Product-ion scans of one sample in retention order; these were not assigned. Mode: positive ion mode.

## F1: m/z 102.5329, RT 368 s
(56.9655 100); (70.0131 10); (79.0183 36); (88.0235 20)

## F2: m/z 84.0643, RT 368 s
(56.0502 100); (72.0687 9)

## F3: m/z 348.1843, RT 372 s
(56.9656 22); (213.0774 3); (307.1562 21); (325.1679 100); (343.1789 31); (348.1834 31)

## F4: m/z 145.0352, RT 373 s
(60.9871 4); (62.9297 7); (78.9975 6); (84.9600 2); (97.0080 12); (104.0088 4);
(120.0241 3); (121.9662 16); (122.0193 100); (140.0299 3); (145.0351 22)

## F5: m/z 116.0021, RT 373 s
(56.9656 11); (60.0451 5); (70.0657 100); (71.0521 5); (74.0243 5); (88.0761 4)

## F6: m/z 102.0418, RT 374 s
(56.9655 100); (70.0131 11); (79.0184 56); (88.0235 27)

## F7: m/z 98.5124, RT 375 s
(56.9655 100)

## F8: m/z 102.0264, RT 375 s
(56.9655 100); (70.0130 10); (70.8873 3); (79.0183 44); (88.0234 26)

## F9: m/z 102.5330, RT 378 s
(56.9655 100); (70.0131 11); (79.0184 49); (88.0236 24)

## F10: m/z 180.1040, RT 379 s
(56.9655 100); (69.0704 5); (81.0704 2); (97.9916 26); (116.0020 12); (129.0565 3);
(139.0181 5); (174.9849 3)

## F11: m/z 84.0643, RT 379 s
(56.0502 100); (69.1023 5)

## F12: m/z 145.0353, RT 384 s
(60.9871 4); (62.9297 8); (78.9975 5); (84.9601 2); (97.0079 13); (104.0091 4);
(120.0237 2); (121.9662 19); (122.0193 100); (140.0294 2); (145.0351 23)

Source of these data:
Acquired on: Q Exactive Plus
State: CA
Material: backyard soil
Setting: city: Ladera Ranch
Method: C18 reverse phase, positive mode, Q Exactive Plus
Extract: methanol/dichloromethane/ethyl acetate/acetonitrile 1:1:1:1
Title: Universtiy of Oklahoma USA soils 2019
Tags: soil, citizen science
MassIVE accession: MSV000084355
